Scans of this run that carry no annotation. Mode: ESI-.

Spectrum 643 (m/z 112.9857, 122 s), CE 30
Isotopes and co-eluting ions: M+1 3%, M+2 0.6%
79.7833/98%
104.0845/94%
108.5925/100%

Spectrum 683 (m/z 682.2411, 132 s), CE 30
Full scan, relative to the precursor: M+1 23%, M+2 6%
61.9883/100%

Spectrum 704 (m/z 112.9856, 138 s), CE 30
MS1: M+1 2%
59.3445/100%
60.4153/83%
70.3176/86%

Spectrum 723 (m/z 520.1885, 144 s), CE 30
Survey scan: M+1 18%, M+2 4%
61.9883/100%

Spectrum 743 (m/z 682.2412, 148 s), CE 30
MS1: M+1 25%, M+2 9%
61.9883/100%

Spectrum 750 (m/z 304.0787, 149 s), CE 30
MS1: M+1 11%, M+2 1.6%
61.9883/100%

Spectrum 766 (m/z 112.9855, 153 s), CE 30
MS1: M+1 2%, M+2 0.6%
67.5719/100%
98.7211/96%
101.2992/97%

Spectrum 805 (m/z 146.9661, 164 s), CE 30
53.0682/6%
61.9883/100%
77.0626/5%
85.0292/8%
87.9253/8%
102.9486/16%
129.0192/17%

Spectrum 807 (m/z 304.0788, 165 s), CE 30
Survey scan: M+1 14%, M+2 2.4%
61.9883/100%
68.5180/7%
97.4395/5%

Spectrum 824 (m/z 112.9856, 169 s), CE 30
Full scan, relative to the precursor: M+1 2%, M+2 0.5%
61.9688/100%
102.3913/99%

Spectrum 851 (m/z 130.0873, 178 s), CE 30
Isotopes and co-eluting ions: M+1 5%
68.2834/75%
70.1219/100%
77.1677/96%
127.0318/97%

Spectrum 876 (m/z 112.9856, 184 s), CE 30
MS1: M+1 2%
53.5283/92%
92.2331/96%
96.5739/100%
97.4431/100%

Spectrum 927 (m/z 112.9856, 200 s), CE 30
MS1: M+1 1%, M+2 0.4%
60.9840/81%
90.6672/100%

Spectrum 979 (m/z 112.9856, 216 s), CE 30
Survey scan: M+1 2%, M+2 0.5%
61.4250/100%
67.1273/79%
71.5046/83%
79.5797/74%
81.6104/86%
106.0695/100%
110.8564/92%

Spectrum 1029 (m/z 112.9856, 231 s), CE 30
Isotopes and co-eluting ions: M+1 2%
68.7004/100%
80.8061/28%
85.6045/28%
97.4399/59%
102.5803/23%
105.2250/25%

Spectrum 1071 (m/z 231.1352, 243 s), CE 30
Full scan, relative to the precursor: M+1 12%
78.0428/46%
99.9260/100%
115.9208/63%
151.0407/96%
175.9424/47%
187.1086/48%
187.9418/83%

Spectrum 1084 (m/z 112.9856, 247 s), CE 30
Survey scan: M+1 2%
50.1911/90%
51.0622/90%
51.7817/73%
74.9343/83%
91.6411/100%

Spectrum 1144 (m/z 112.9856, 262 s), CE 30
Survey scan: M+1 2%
93.6206/87%
97.4386/100%

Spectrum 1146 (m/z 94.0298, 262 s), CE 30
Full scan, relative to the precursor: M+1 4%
52.6989/5%
54.7083/5%
66.0349/78%
68.4204/27%
94.0297/100%

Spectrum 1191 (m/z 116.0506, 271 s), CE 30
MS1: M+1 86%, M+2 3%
57.1406/69%
70.6160/94%
70.7434/68%
72.6081/76%
74.2785/70%
83.6816/70%
87.3355/71%
89.7738/73%
97.4401/99%
100.3200/71%
101.9852/100%

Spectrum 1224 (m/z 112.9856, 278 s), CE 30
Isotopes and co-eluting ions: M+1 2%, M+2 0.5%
58.7340/97%
70.6183/96%
70.7500/90%
70.9400/100%
88.4216/81%
96.7271/95%

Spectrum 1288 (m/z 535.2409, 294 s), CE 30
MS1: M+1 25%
61.9883/10%
154.8163/5%
161.8934/5%
308.1981/8%
314.1725/5%
472.2449/100%

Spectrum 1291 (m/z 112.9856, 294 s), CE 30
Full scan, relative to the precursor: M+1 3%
58.3610/87%
71.0956/100%
76.8956/93%
77.9540/93%
108.5955/97%

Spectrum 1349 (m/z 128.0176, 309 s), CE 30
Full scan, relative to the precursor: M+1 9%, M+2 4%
50.4810/79%
70.6181/99%
70.6218/91%
96.6974/100%
106.9349/82%

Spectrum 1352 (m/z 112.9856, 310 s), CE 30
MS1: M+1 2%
51.3485/29%
63.9696/30%
68.9653/100%
72.8457/29%
76.8288/27%
80.8945/29%
95.8054/35%
97.4410/46%

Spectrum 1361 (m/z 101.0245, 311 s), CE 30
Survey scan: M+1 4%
65.1603/47%
69.2615/100%

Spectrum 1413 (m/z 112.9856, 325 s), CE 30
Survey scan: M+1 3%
52.5800/36%
68.6002/72%
68.6040/100%
72.0799/40%
95.8062/37%
97.4409/68%
98.7798/38%
103.4539/40%

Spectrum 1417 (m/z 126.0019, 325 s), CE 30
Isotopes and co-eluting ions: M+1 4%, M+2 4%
50.3252/94%
56.2713/90%
70.6206/100%

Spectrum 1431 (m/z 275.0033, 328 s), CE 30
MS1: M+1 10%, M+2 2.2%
98.9558/5%
134.0371/14%
149.0607/13%
178.0269/18%
180.0319/4%
187.0064/5%
193.0504/100%
194.0537/4%
195.0549/24%
275.0030/21%

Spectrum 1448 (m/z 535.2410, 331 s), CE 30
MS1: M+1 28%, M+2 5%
61.9884/12%
308.1977/20%
350.2097/10%
472.2445/100%
473.2469/10%

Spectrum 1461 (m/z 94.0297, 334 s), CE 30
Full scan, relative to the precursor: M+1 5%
58.5861/6%
59.7582/7%
61.7120/6%
66.0348/55%
69.7018/10%
70.6464/7%
82.4826/7%
94.0298/100%

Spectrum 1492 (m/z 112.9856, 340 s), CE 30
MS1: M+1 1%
50.4612/84%
60.2197/94%
64.0468/94%
85.0404/100%
87.0465/89%

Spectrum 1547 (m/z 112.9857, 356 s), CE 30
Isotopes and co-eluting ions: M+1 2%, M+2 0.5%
51.1116/14%
68.0561/100%
97.4352/21%
97.4410/48%

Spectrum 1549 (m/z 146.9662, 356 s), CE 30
61.9884/100%
87.9253/10%
102.9488/29%
105.9258/5%

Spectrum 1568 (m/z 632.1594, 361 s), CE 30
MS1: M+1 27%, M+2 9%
308.1975/8%
350.2076/6%
472.2452/58%
473.2481/7%
552.2018/100%
553.2053/13%
632.1586/20%

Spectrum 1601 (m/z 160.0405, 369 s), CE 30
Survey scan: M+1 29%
52.6354/1%
58.2332/1%
73.0295/2%
127.9776/1%
149.4837/1%
160.0403/100%

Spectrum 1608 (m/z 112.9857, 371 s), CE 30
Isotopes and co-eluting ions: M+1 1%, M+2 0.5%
50.3268/26%
56.3564/26%
57.9475/24%
59.3035/23%
68.3685/58%
68.3724/100%
97.4359/29%
97.4414/63%

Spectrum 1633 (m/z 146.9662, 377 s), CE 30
61.9884/100%
87.9253/7%
95.9133/3%
102.9490/24%

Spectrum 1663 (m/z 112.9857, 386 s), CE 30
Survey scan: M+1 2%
52.9152/91%
55.0690/89%
88.9916/86%
90.7011/85%
92.4324/100%
95.2872/84%

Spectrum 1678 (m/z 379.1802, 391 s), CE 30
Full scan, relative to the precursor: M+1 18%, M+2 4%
96.9600/1%
379.1795/100%

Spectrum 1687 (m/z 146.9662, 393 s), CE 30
61.9884/100%
65.0060/3%
77.0805/4%
87.9252/12%
102.9485/23%
102.9547/3%
123.9462/5%
128.9347/4%

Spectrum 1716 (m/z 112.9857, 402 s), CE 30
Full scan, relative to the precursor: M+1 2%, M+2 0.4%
64.0089/68%
68.1060/71%
68.9026/100%

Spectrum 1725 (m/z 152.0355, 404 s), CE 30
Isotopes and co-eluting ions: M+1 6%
108.0455/100%
109.1485/4%
152.0353/25%

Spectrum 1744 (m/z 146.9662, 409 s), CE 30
61.9884/100%
63.9816/4%
70.9216/3%
86.0434/4%
87.9255/10%
91.0620/4%
102.9488/17%

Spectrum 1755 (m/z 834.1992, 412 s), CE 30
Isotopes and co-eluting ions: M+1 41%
87.9981/4%
115.9053/4%
133.0296/9%
136.0257/3%
156.0274/4%
161.0246/76%
162.0278/8%
222.8380/5%
227.0356/6%
255.0308/12%
256.0373/5%
283.0252/4%
284.0333/100%
285.0394/32%
405.1072/4%
609.1462/32%
610.1523/9%
771.2005/74%
772.2082/23%

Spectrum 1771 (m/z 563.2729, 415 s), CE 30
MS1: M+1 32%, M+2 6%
61.9884/100%

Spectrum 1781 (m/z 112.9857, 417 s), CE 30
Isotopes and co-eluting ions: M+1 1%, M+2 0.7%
66.0805/79%
76.6412/100%
94.2622/61%
94.3068/74%
101.9151/80%

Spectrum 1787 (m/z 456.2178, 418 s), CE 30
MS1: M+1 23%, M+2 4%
61.9883/4%
69.9905/3%
112.9132/3%
182.0615/3%
211.1379/3%
222.0957/9%
239.0995/4%
240.1055/9%
277.7575/3%
307.1853/9%
308.1688/4%
323.1818/6%
351.1750/11%
369.1856/87%
370.1907/11%
377.8889/3%
456.2174/100%

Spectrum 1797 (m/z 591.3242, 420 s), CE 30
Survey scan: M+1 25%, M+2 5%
121.8969/93%
161.0934/100%
521.4947/97%
532.9567/97%

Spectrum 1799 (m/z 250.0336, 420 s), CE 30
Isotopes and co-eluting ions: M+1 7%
61.9884/100%
119.0503/4%
147.0451/11%
148.0528/5%
165.0558/33%
207.0668/6%
250.0337/7%

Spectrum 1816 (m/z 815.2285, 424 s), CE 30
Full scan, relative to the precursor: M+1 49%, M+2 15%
190.0277/5%
191.0350/3%
205.0518/6%
227.0359/9%
255.0305/27%
256.0381/3%
283.0250/3%
284.0329/100%
285.0399/29%
591.1367/5%
609.1448/8%
815.2270/48%

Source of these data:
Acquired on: Thermo Scientific Q Exactive Plus
